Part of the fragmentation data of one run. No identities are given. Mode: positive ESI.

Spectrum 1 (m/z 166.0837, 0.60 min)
top at m/z 120.0788.
high at m/z 166.0817.
mid at m/z 84.9567, 107.0418, 118.0837, 125.9822, 136.9545, 151.9920, 152.0582, 162.0054.

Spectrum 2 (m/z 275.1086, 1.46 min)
top at m/z 275.1085.
mid at m/z 140.9585, 158.9235, 176.9341, 187.0201, 226.8875, 232.9290, 254.8862, 259.1103, 264.1320.

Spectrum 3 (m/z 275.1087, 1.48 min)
top at m/z 275.1090.
mid at m/z 140.9897, 202.0875, 204.0359, 210.9231, 225.9499, 253.0318, 264.0890, 270.9185.
low at m/z 238.9090.

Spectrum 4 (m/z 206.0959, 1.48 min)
top at m/z 188.0690.
high at m/z 146.0580.
mid at m/z 118.0621, 134.9419, 144.0825, 159.0946, 170.0637, 189.0762.
low at m/z 115.0499, 142.0652.

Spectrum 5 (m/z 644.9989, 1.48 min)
top at m/z 326.7496, 508.0201, 565.3864, 569.0935, 644.9901.
high at m/z 359.0528, 429.9505, 509.5302, 553.8685, 573.2563.

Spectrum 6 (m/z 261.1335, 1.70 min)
top at m/z 261.1314.
mid at m/z 84.0404, 132.0990, 192.9979, 213.9924, 216.9548, 222.9382, 230.1236, 231.9694, 236.0104.

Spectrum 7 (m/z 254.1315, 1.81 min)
top at m/z 133.0848, 239.1458.
high at m/z 103.0358, 121.0849, 207.1211.
mid at m/z 89.0572, 131.0677, 147.0645, 177.1097, 235.1185.

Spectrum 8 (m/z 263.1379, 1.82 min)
top at m/z 261.1293.
low at m/z 95.9328, 121.0983, 167.0474, 168.0861, 227.1275, 235.0464, 247.9886, 258.9167.

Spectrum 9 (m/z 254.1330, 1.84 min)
top at m/z 239.1483.
high at m/z 89.0580, 103.0363, 121.0846, 133.0820, 207.1200.
mid at m/z 87.0417, 131.0639, 177.1096, 235.1189.

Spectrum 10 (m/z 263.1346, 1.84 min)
top at m/z 261.1290.
mid at m/z 263.1352.
low at m/z 95.0813, 120.0751, 135.1172, 217.9708, 240.9412, 258.9459.

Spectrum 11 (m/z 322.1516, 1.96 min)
top at m/z 303.1408.
high at m/z 322.1534.
mid at m/z 116.0678, 145.9308, 163.0273, 214.9723, 220.0937, 227.0324, 264.9339, 304.1392.

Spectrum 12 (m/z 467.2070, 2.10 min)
top at m/z 465.1379, 467.2095.
mid at m/z 118.0807, 122.0959, 134.0872, 239.0875, 267.1566, 305.1591, 337.1815, 440.3322.

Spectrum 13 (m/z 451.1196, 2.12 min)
top at m/z 451.1188.
mid at m/z 146.0570, 204.0139, 270.9029, 327.0742, 331.1917, 344.9627, 403.1125, 427.0571, 449.1177.

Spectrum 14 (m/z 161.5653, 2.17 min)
top at m/z 139.0513.
high at m/z 104.0325, 126.0430, 145.0152, 148.0554.
mid at m/z 123.0182, 123.0345, 142.9636, 148.0318, 150.0530.

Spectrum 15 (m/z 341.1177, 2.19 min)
top at m/z 341.1189.
mid at m/z 125.9805, 163.0722, 184.0004, 227.0202, 250.0204, 301.1282, 315.0803, 331.1660, 339.0900.

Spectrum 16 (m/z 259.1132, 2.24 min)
top at m/z 259.1136.
mid at m/z 84.9602, 146.0767, 171.1125, 189.0285, 201.0736, 207.0543, 230.0757, 235.0393, 242.1410.

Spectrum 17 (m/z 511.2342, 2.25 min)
top at m/z 511.2373.
high at m/z 509.1664.
mid at m/z 89.0630, 232.0695, 297.1181, 330.1352, 349.1830, 360.0548, 369.8637, 396.8665.

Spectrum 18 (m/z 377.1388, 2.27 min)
top at m/z 377.1422.
mid at m/z 226.0643, 285.1153, 331.2292, 336.1914, 355.1941, 362.1477.
low at m/z 102.0539, 231.0604, 267.0661.

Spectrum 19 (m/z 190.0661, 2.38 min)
top at m/z 190.0659.
mid at m/z 115.0038, 139.0497, 146.0433, 148.0530, 152.0565, 161.0618, 165.9804.
low at m/z 119.0317, 151.1511.

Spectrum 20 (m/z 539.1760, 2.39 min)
top at m/z 539.1764.
mid at m/z 419.2189.
low at m/z 178.1190, 242.0505, 371.9874, 389.1556, 396.0077, 411.1068, 420.2257, 532.8229.

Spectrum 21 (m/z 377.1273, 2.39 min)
top at m/z 319.1360.
mid at m/z 159.0311, 231.0835, 233.0644, 237.0064, 277.0914, 305.8984, 320.1368, 321.1220, 335.1023.

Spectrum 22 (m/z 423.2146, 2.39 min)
top at m/z 423.2155.
high at m/z 405.1740.
mid at m/z 177.0184, 247.0943, 279.0116, 300.9827, 328.1233, 369.9724, 421.1696, 421.2157.

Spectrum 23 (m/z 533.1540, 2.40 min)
top at m/z 437.2371.
high at m/z 533.1553.
mid at m/z 163.0664, 233.0654, 251.0823, 438.2370, 453.2075, 467.2579, 485.7099, 531.2142.

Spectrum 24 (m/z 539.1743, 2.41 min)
top at m/z 539.1755.
mid at m/z 142.9373, 419.2202, 537.1871.
low at m/z 83.0478, 118.9991, 241.8783, 421.2519, 437.2313, 440.2369.

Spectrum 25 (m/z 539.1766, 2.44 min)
top at m/z 539.1743.
mid at m/z 131.0688, 354.1419, 419.2245, 420.2306, 437.2312, 439.2042, 511.2585, 523.2565, 537.1728.

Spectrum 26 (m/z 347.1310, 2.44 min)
top at m/z 347.1284.
mid at m/z 218.0800, 274.9507, 275.1104, 280.9459, 292.1344, 299.8071, 328.2003, 344.8054, 345.1540.

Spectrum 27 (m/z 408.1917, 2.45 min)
top at m/z 408.1924.
mid at m/z 305.1588, 363.1560.
low at m/z 235.0024, 275.1049, 306.1581, 308.9650, 319.1325, 364.1656, 406.4914.

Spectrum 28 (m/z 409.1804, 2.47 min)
top at m/z 407.1879.
high at m/z 409.1832.
low at m/z 363.1573.

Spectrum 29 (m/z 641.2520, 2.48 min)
top at m/z 371.2260.
mid at m/z 89.0580, 133.0844, 156.0082, 177.1103, 271.0292, 372.2284.
low at m/z 221.1385, 283.1711, 373.2299.

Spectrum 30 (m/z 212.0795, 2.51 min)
top at m/z 212.0785.
high at m/z 161.0639, 183.0773.
mid at m/z 103.0416, 126.0440, 139.0496, 146.0373, 171.0458, 190.0681, 194.9892.

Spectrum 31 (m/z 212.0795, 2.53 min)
top at m/z 212.0797.
high at m/z 183.0784.
mid at m/z 85.0475, 146.0382, 148.0506, 161.0626, 163.0231, 168.0532, 174.0724, 207.0521.

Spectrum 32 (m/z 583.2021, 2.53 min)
top at m/z 583.2001.
mid at m/z 408.4239, 463.2504, 481.2597, 483.2682.
low at m/z 90.0662, 239.0783, 279.0339, 331.0078, 580.5821.

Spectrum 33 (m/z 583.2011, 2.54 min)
top at m/z 583.2050.
mid at m/z 463.2437, 503.2440.
low at m/z 280.1033, 283.9856, 309.9857, 319.1770, 412.4906, 483.2550, 578.8862.

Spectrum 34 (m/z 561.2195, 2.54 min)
top at m/z 481.2611.
mid at m/z 249.1188, 261.1597, 271.0218, 280.9559, 435.2151, 456.2504, 460.8485, 477.3138, 553.5003.

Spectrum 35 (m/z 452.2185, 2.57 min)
top at m/z 452.2199.
mid at m/z 223.2234, 324.1096, 363.1598, 407.1871, 450.2637.
low at m/z 203.1980, 319.1350, 323.7125, 428.3202.

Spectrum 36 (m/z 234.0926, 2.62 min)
top at m/z 234.0927.
high at m/z 205.0896.
mid at m/z 139.0500, 146.0405, 152.0589, 155.0453, 161.0619, 168.0490, 190.0716.
low at m/z 183.0786.

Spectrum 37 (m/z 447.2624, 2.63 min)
top at m/z 429.2318.
high at m/z 103.0373, 133.0843.
mid at m/z 87.0419, 89.0577, 147.0632, 177.1111, 235.1168, 393.2104, 430.2341.

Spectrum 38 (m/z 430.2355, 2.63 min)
top at m/z 415.2522.
high at m/z 89.0577, 133.0838, 177.1104.
mid at m/z 103.0368, 221.1361, 416.2552.
low at m/z 87.0418, 371.2294, 430.2353.

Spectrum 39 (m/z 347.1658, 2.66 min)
top at m/z 347.1662.
mid at m/z 287.1036, 345.1499.
low at m/z 112.0695, 115.0575, 215.0594, 219.0979, 222.9789, 266.0523, 299.8501.

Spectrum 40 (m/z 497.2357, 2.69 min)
top at m/z 495.2401.
high at m/z 497.2359.

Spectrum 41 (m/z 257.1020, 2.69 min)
top at m/z 257.1028.
high at m/z 147.0363, 161.0632, 178.9987, 182.0584.
mid at m/z 89.0579, 204.0716, 205.0180, 226.0932, 249.0457.

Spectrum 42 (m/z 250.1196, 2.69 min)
top at m/z 227.1033.
high at m/z 161.0641, 163.0244, 205.0884, 207.0515, 233.0691, 250.1191.
mid at m/z 145.0151, 183.0740, 189.0448.

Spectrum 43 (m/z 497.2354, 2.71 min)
top at m/z 495.2404.
mid at m/z 437.2375, 497.2369.

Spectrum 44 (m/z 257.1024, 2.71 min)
top at m/z 160.0448, 161.0634, 257.1012.
high at m/z 139.0490, 147.0276, 182.0566, 183.0790, 205.0930, 207.0515, 249.0405.

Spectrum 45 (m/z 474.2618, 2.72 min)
top at m/z 459.2790.
high at m/z 89.0575, 133.0837.
mid at m/z 103.0367, 177.1102, 221.1369, 460.2816.
low at m/z 87.0420, 265.1647, 415.2531.

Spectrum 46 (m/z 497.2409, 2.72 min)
top at m/z 495.2402.
mid at m/z 437.2344, 497.2405.
low at m/z 438.2416.

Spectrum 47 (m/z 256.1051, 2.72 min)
top at m/z 256.1056.
mid at m/z 145.0169, 146.0369, 161.0621, 163.0255, 174.0766, 177.0411, 183.0747, 205.0898, 231.0280.

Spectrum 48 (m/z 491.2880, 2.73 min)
top at m/z 473.2586.
high at m/z 103.0371, 133.0846, 474.2624.
mid at m/z 89.0575, 177.1100, 191.0894, 235.1159, 437.2361, 491.2855.

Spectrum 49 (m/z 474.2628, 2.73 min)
top at m/z 459.2785.
high at m/z 89.0576, 133.0838.
mid at m/z 103.0356, 177.1098, 221.1368, 460.2817.
low at m/z 87.0430, 265.1616, 371.2283.

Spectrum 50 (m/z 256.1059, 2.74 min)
top at m/z 256.1073.
mid at m/z 147.0248, 152.0552, 161.0587, 168.0537, 183.0771, 183.1028, 196.0867, 205.0133, 221.0808.

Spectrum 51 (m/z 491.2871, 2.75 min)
top at m/z 473.2576.
high at m/z 103.0363, 133.0846, 437.2376.
mid at m/z 89.0586, 177.1106, 279.1410, 474.2611, 475.2620, 491.2833.

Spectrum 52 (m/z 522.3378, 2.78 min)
top at m/z 503.3057, 520.3323.
high at m/z 89.0577, 133.0838.
mid at m/z 177.1103, 221.1362, 504.3090, 505.3124, 522.3373.
low at m/z 265.1630.

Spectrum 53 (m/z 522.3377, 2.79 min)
top at m/z 503.3054, 520.3321.
high at m/z 89.0577, 133.0841.
mid at m/z 177.1102, 221.1365, 504.3089, 522.3380.
low at m/z 265.1630, 505.3123.

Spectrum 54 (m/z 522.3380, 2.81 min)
top at m/z 503.3056, 520.3324.
high at m/z 89.0576, 133.0839.
mid at m/z 177.1103, 221.1361, 504.3086.
low at m/z 265.1625, 505.3099, 522.3381.

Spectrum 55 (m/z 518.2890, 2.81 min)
top at m/z 503.3054.
high at m/z 89.0575, 133.0839.
mid at m/z 103.0373, 177.1098, 221.1368, 504.3075.
low at m/z 265.1623, 309.1871, 415.2506.

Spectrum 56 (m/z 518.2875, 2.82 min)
top at m/z 503.3067.
high at m/z 89.0583, 133.0841.
mid at m/z 103.0367, 177.1098, 221.1346, 504.3073.
low at m/z 87.0427, 175.0954, 518.2891.

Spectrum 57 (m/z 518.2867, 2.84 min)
top at m/z 503.3047.
high at m/z 89.0576, 133.0838.
mid at m/z 87.0407, 103.0371, 177.1085, 221.1373, 265.1622, 504.3080, 518.2808.

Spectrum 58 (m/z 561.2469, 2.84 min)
top at m/z 561.2504.
high at m/z 89.0573, 547.3297.
mid at m/z 133.0828, 221.1362, 257.9732, 391.3928, 465.3959, 527.3038, 558.2474.

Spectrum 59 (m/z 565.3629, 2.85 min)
top at m/z 547.3321.
high at m/z 89.0577, 133.0839, 565.3620.
mid at m/z 177.1108, 221.1351, 548.3351, 549.3369.
low at m/z 87.0428, 265.1612.

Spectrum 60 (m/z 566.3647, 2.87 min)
top at m/z 547.3322, 564.3586.
mid at m/z 89.0577, 133.0840, 177.1105, 548.3345, 566.3646.
low at m/z 221.1367, 265.1626, 549.3377.

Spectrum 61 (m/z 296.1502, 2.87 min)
top at m/z 296.1511.
high at m/z 294.1472.
mid at m/z 89.0575, 120.0455, 151.0368, 177.0783, 195.0616, 233.0696, 251.0802, 272.1300.

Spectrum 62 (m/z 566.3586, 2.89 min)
top at m/z 547.3322, 564.3585.
high at m/z 89.0576, 133.0842.
mid at m/z 177.1100, 548.3354, 566.3642.
low at m/z 87.0419, 221.1373, 549.3371.

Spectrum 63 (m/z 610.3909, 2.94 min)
top at m/z 608.3848.
high at m/z 591.3587.
mid at m/z 89.0578, 133.0839, 177.1102, 592.3608, 610.3893.
low at m/z 221.1372, 265.1612, 593.3658.

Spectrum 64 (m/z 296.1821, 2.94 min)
top at m/z 89.0576, 133.0839.
high at m/z 155.0965.
mid at m/z 80.0525, 90.0595, 102.0670, 107.0665, 111.0707, 146.0936, 177.1095.

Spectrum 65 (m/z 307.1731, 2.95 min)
top at m/z 89.0568, 144.0730.
high at m/z 133.0836, 166.0872, 177.1075, 232.1247.
mid at m/z 175.0785, 188.1001, 193.0689, 283.1750.

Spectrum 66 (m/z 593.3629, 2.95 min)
top at m/z 133.0839, 591.3585.
high at m/z 89.0576, 177.1099.
mid at m/z 87.0421, 175.0943, 221.1360, 265.1631, 309.1895, 353.2157.

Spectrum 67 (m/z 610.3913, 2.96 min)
top at m/z 608.3854.
high at m/z 89.0576, 133.0841, 591.3589.
mid at m/z 177.1105, 592.3621, 610.3891.
low at m/z 87.0422, 221.1366, 593.3640.

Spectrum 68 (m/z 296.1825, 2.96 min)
top at m/z 89.0579.
high at m/z 102.0652, 133.0854, 177.1099.
mid at m/z 80.0526, 124.0791, 134.0877, 146.0947, 155.0978, 164.1013.

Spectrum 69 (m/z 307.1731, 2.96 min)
top at m/z 89.0574, 166.0860.
high at m/z 131.0661, 133.0827, 144.0775, 188.1007, 203.0785, 307.1708.
mid at m/z 134.0855, 261.1274.

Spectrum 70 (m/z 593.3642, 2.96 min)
top at m/z 133.0841, 591.3586.
high at m/z 89.0577, 177.1104.
mid at m/z 87.0419, 221.1369, 265.1627, 309.1881, 353.2154, 593.3630.

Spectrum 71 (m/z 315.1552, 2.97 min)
top at m/z 315.1556.
mid at m/z 207.0533, 277.0962, 293.1429.
low at m/z 89.0567, 133.0841, 144.0743, 145.0150, 149.0570, 233.0674.

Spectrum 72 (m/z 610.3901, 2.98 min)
top at m/z 608.3855.
high at m/z 89.0578, 133.0839, 591.3578.
mid at m/z 177.1101, 592.3632, 610.3908.
low at m/z 90.0619, 134.0872, 593.3698.

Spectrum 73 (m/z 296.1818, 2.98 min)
top at m/z 89.0569, 133.0846.
high at m/z 80.0516, 124.0788.
mid at m/z 102.0672, 146.0879, 155.0986, 177.1101, 239.2414, 263.0511.

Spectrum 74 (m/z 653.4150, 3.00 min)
top at m/z 635.3851, 653.4164.
high at m/z 89.0576, 133.0838, 177.1105, 636.3881.
mid at m/z 87.0413, 637.3954.
low at m/z 309.1906, 353.2170.

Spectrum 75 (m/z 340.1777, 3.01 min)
top at m/z 340.1771.
mid at m/z 89.0576.
low at m/z 133.0813, 144.0765, 166.0913, 188.0997, 207.0486, 315.6563, 337.6758, 338.1712.

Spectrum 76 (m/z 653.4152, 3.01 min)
top at m/z 635.3843, 653.4147.
high at m/z 89.0576, 133.0840, 636.3879.
mid at m/z 87.0421, 177.1104, 221.1364, 637.3945.
low at m/z 134.0882.

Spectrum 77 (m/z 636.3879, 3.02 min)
top at m/z 89.0577, 133.0837, 177.1100.
high at m/z 636.3901.
mid at m/z 87.0426, 175.0929, 221.1359, 265.1612, 309.1912, 353.2155.

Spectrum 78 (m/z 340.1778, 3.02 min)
top at m/z 340.1775.
low at m/z 89.0578, 90.0611, 133.0840, 166.0896, 177.1122, 251.0784, 337.6697, 338.1715, 338.6688.

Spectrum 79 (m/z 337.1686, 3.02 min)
top at m/z 337.1696.
mid at m/z 89.0579, 133.0837, 166.0892, 177.1094, 188.1001, 315.1570, 329.1885.
low at m/z 251.0803, 277.0942.

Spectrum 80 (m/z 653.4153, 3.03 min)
top at m/z 635.3852, 653.4146.
high at m/z 89.0576, 133.0841, 636.3883.
mid at m/z 87.0420, 177.1107, 221.1358, 637.3902.
low at m/z 131.0687.

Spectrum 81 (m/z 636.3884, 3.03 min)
top at m/z 89.0574, 133.0840.
high at m/z 177.1096, 636.3901.
mid at m/z 131.0683, 134.0854, 175.0943, 221.1364, 309.1901, 397.2425.

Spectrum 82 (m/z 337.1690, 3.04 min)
top at m/z 337.1692.
mid at m/z 89.0567, 133.0834, 166.0897, 177.1100, 188.1007, 251.0791, 315.1555, 329.1875.
low at m/z 277.0919.

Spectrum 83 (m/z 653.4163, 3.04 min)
top at m/z 635.3843, 653.4139.
high at m/z 89.0577, 133.0840, 177.1099.
mid at m/z 131.0683, 221.1374, 636.3867, 637.3940.
low at m/z 87.0427.

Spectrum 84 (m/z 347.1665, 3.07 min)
top at m/z 89.0570, 133.0850, 177.1111, 221.1366, 347.1676.
high at m/z 155.0977, 199.1219.
mid at m/z 124.0820, 243.1513, 340.7075.

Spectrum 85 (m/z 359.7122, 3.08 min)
top at m/z 89.0574, 166.0885.
high at m/z 133.0837, 144.0754, 177.1114, 188.1025, 210.1143, 351.2009.
mid at m/z 232.1287, 351.7010.

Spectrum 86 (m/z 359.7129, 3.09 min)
top at m/z 89.0578, 133.0843, 166.0894, 351.2002.
high at m/z 144.0759, 177.1109, 188.1017, 210.1154.
mid at m/z 232.1272, 351.7040.

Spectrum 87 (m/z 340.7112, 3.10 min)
top at m/z 89.0579, 133.0838.
high at m/z 155.0980, 177.1109.
mid at m/z 80.0528, 87.0426, 102.0659, 124.0793, 146.0911, 221.1371.

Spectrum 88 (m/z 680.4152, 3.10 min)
top at m/z 89.0578, 133.0837, 177.1107.
high at m/z 680.4142.
mid at m/z 87.0437, 131.0688, 178.1091, 221.1371, 265.1628, 309.1877.

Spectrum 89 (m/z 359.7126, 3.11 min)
top at m/z 89.0569, 133.0843, 166.0891.
high at m/z 144.0755, 177.1109, 188.0993, 210.1135, 221.1358, 232.1261, 351.1972.

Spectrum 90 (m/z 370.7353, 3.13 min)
top at m/z 89.0578, 133.0844.
high at m/z 177.1110, 369.1822.
mid at m/z 124.0785, 144.0739, 155.0960, 199.1234, 221.1345, 362.2227.

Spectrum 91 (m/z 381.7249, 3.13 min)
top at m/z 89.0580, 133.0840.
high at m/z 144.0750, 166.0891, 188.1033, 373.2126.
mid at m/z 177.1119, 210.1146, 221.1357, 373.7125.

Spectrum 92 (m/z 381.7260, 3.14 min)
top at m/z 89.0575, 133.0838, 373.2119.
high at m/z 144.0757, 166.0892, 177.1105, 188.1022, 210.1148, 232.1287.
mid at m/z 221.1356.

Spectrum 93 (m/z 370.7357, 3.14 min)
top at m/z 89.0577, 133.0840.
high at m/z 177.1100.
mid at m/z 102.0663, 144.0740, 155.0977, 166.0888, 199.1251, 221.1398, 369.1827.

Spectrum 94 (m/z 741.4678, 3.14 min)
top at m/z 89.0578, 133.0842, 741.4666.
high at m/z 723.4370.
mid at m/z 87.0412, 134.0902, 177.1104, 724.4405.
low at m/z 131.0691, 725.4375.

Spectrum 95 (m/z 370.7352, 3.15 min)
top at m/z 89.0576, 133.0842, 177.1099.
high at m/z 155.0978.
mid at m/z 102.0659, 124.0796, 166.0861, 199.1234, 221.1376, 362.2232.

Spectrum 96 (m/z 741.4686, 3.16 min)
top at m/z 89.0578, 741.4697.
high at m/z 133.0837, 177.1105, 723.4377.
mid at m/z 87.0424, 134.0875, 175.0950, 221.1353, 724.4451.

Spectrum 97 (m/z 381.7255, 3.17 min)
top at m/z 89.0584, 133.0844, 177.1086.
high at m/z 144.0758, 188.1013, 232.1270, 373.2101.
mid at m/z 166.0926, 207.0510, 210.1110.

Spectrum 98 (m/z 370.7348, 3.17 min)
top at m/z 89.0579, 133.0836.
high at m/z 155.0974, 177.1098.
mid at m/z 80.0523, 103.0365, 124.0789, 166.0876, 199.1248, 221.1318.

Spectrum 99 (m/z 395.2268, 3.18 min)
top at m/z 89.0572, 133.0839.
high at m/z 144.0753, 166.0898, 177.1099.
mid at m/z 155.0996, 188.1023, 199.1237, 210.1165, 221.1361.

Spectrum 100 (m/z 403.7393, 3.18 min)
top at m/z 89.0577, 133.0834, 188.1021, 395.2262.
high at m/z 144.0739, 166.0897, 177.1111, 210.1147, 232.1278.
mid at m/z 384.2327.

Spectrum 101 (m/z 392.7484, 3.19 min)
top at m/z 89.0578, 133.0838.
high at m/z 177.1116.
mid at m/z 124.0786, 144.0765, 155.0977, 199.1236, 221.1357, 384.2336, 391.1938.

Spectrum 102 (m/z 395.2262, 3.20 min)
top at m/z 89.0578, 133.0841.
high at m/z 144.0751, 166.0881, 177.1097.
mid at m/z 80.0532, 155.0973, 188.1016, 199.1237, 221.1374.

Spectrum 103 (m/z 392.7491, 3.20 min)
top at m/z 89.0577, 133.0843.
high at m/z 155.0979, 177.1102, 221.1385.
mid at m/z 144.0745, 188.1024, 199.1248, 243.1509, 384.2352.

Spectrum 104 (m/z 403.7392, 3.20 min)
top at m/z 89.0578, 133.0838.
high at m/z 144.0743, 166.0882, 177.1104, 188.1014, 210.1152, 395.2285.
mid at m/z 232.1326, 384.2350.

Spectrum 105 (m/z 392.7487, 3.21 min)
top at m/z 89.0578, 133.0854, 177.1100.
high at m/z 199.1248, 221.1375.
mid at m/z 87.0420, 103.0371, 155.0942, 166.0886, 391.1958.

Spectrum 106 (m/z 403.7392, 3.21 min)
top at m/z 89.0573, 133.0841.
high at m/z 166.0884, 177.1095, 188.1012, 232.1290, 384.7391, 395.2252.
mid at m/z 144.0751, 210.1172.

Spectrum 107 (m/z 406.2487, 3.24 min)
top at m/z 89.0576, 133.0835.
high at m/z 155.0977, 177.1101.
mid at m/z 80.0521, 102.0663, 124.0790, 146.0929, 199.1228, 221.1343.

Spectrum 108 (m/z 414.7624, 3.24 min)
top at m/z 89.0581, 133.0842.
high at m/z 177.1116, 221.1380, 413.2065.
mid at m/z 144.0752, 155.0964, 199.1253, 243.1474, 406.2503.

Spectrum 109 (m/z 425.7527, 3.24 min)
top at m/z 89.0572, 133.0832, 417.2406.
high at m/z 144.0755, 166.0901, 177.1105, 188.1018, 210.1150, 221.1359.
mid at m/z 406.2445.

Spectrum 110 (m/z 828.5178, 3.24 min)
top at m/z 828.5215.
high at m/z 133.0841.
mid at m/z 87.0423, 89.0583, 134.0894, 175.0957, 177.1078, 811.4820.
low at m/z 131.0729, 545.8054.

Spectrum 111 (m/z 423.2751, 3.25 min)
top at m/z 89.0576, 133.0843.
high at m/z 177.1100, 188.1038, 221.1355, 406.2514, 417.2385, 421.2239.
mid at m/z 210.1152, 243.1541.

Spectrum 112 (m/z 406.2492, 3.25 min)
top at m/z 89.0576, 133.0839.
high at m/z 155.0974, 177.1096, 221.1362.
mid at m/z 80.0520, 102.0652, 124.0783, 146.0920, 199.1237.

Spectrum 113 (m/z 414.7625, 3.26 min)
top at m/z 89.0575, 133.0841, 177.1102.
mid at m/z 124.0782, 155.0974, 166.0876, 188.1019, 199.1246, 221.1381, 413.2110.

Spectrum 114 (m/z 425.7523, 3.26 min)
top at m/z 89.0575, 133.0844.
high at m/z 166.0883, 177.1104, 188.1018, 210.1168, 232.1284, 254.1404, 417.2417.
mid at m/z 144.0773.

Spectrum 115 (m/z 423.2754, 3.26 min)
top at m/z 89.0574.
high at m/z 133.0840, 177.1103, 417.2410.
mid at m/z 166.0908, 188.1035, 199.1217, 210.1158, 406.2516, 421.2289.

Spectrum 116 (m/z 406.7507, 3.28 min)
top at m/z 89.0579, 133.0845.
high at m/z 80.0515, 124.0782, 177.1117, 199.1229.
mid at m/z 155.0927, 164.1029, 195.1227, 221.1391.

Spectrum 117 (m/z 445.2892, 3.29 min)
top at m/z 89.0576, 133.0835.
high at m/z 177.1108, 221.1368, 232.1282, 428.2641, 439.2526.
mid at m/z 166.0888, 428.7612, 443.2386.

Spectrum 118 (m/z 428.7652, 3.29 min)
top at m/z 89.0578, 133.0833, 177.1105.
high at m/z 155.0974.
mid at m/z 80.0526, 102.0659, 124.0780, 146.0927, 199.1232, 221.1405.

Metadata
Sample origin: Homo sapiens
Instrument: maXis
Study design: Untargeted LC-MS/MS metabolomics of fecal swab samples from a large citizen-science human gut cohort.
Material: feces
Clinical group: unhealthy (not otherwise specified)
Extract: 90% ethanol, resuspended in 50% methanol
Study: AmericanGut3K dataset
